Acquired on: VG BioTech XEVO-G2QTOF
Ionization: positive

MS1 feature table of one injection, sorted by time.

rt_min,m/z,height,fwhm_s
7.22,147.928,1.3e2,2
7.22,171.142,1.3e2,2
7.22,508.216,4.1e2,1
7.22,471.269,1.8e2,3
7.22,149.930,1.7e2,6
7.23,195.992,1.3e2,1
7.23,184.984,4.5e2,9
7.23,171.148,1.9e2,3
7.23,90.502,1.7e2,4
7.24,508.228,2.0e2,2
7.24,91.503,1.9e2,2
7.24,500.301,1.9e2,3
7.24,169.977,2.0e2,3
7.24,512.307,1.7e2,2
7.24,143.038,1.4e2,4
7.24,186.961,1.3e2,3
7.25,624.316,4.0e2,4
7.25,253.217,2.1e2,1
7.25,515.318,4.0e2,2
7.25,141.983,1.8e2,4
7.25,512.290,1.6e2,2
7.26,437.270,3.1e2,3
7.26,435.249,2.0e2,3
7.27,508.219,2.1e2,2
7.27,186.953,1.3e2,6
7.28,186.981,2.2e2,5
7.28,140.998,1.3e2,4
7.29,624.310,2.5e2,5
7.29,185.154,2.5e2,2
7.29,190.959,2.2e2,1
7.29,267.175,1.6e2,2
7.29,148.061,1.4e2,2
7.30,183.136,1.3e2,1
7.30,113.017,2.8e2,3
7.30,153.130,2.7e2,8
7.30,437.265,2.5e2,2
7.30,163.037,2.1e2,2
7.30,295.229,1.5e2,4
7.30,171.144,1.4e2,2
7.31,433.243,2.5e2,3
7.31,169.976,2.5e2,3
7.35,223.986,1.4e2,5
7.35,111.523,3.4e2,4
7.35,139.987,2.9e2,4
7.36,90.505,4.1e2,3
7.36,197.152,1.3e2,2
7.36,90.508,2.8e2,1
7.36,131.533,2.2e2,4
7.36,188.955,2.1e2,4
7.36,130.051,1.7e2,3
7.36,469.256,1.5e2,3
7.37,186.955,2.1e2,2
7.37,156.990,2.1e2,1
7.37,130.969,1.9e2,3
7.37,293.188,2.9e2,3
7.37,113.015,2.6e2,2
7.37,153.126,1.7e2,12
7.38,188.957,2.3e2,3
7.38,158.005,3.1e2,5
7.38,147.932,1.7e2,6
7.39,436.262,3.2e2,3
7.39,186.960,2.0e2,2
7.40,267.185,2.4e2,2
7.40,453.270,1.9e2,4
7.40,293.192,3.3e2,3
7.40,130.050,1.8e2,6
7.40,417.245,1.7e2,3
7.40,1131.856,1.3e2,3
7.41,527.240,2.5e2,3
7.41,140.996,1.4e2,3
7.42,253.213,2.7e2,2
7.42,284.609,2.0e2,4
7.42,1119.616,2.6e2,2
7.42,163.041,2.5e2,6
7.43,453.262,4.0e2,5
7.43,113.018,1.9e2,2
7.43,128.950,1.8e2,13
7.43,130.965,1.8e2,4
7.43,141.981,1.6e2,4
7.43,199.168,1.9e2,2
7.44,113.014,2.2e2,2
7.44,186.981,2.2e2,5
7.45,435.242,2.5e2,3
7.45,131.535,2.3e2,3
7.46,223.095,2.2e2,3
7.46,1119.855,1.6e2,3
7.46,153.131,1.4e2,3
7.47,130.007,3.2e2,3
7.47,1119.606,1.6e2,4
7.47,295.230,1.6e2,4
7.47,1080.338,1.4e2,2
7.47,1120.354,1.6e2,4
7.49,111.518,3.0e2,4
7.49,213.185,2.0e2,4
7.49,425.139,1.7e2,4
7.49,269.209,1.4e2,4
7.51,178.060,1.3e2,4
7.52,387.181,2.3e2,4
7.52,169.085,1.3e2,5
7.52,141.986,1.7e2,1
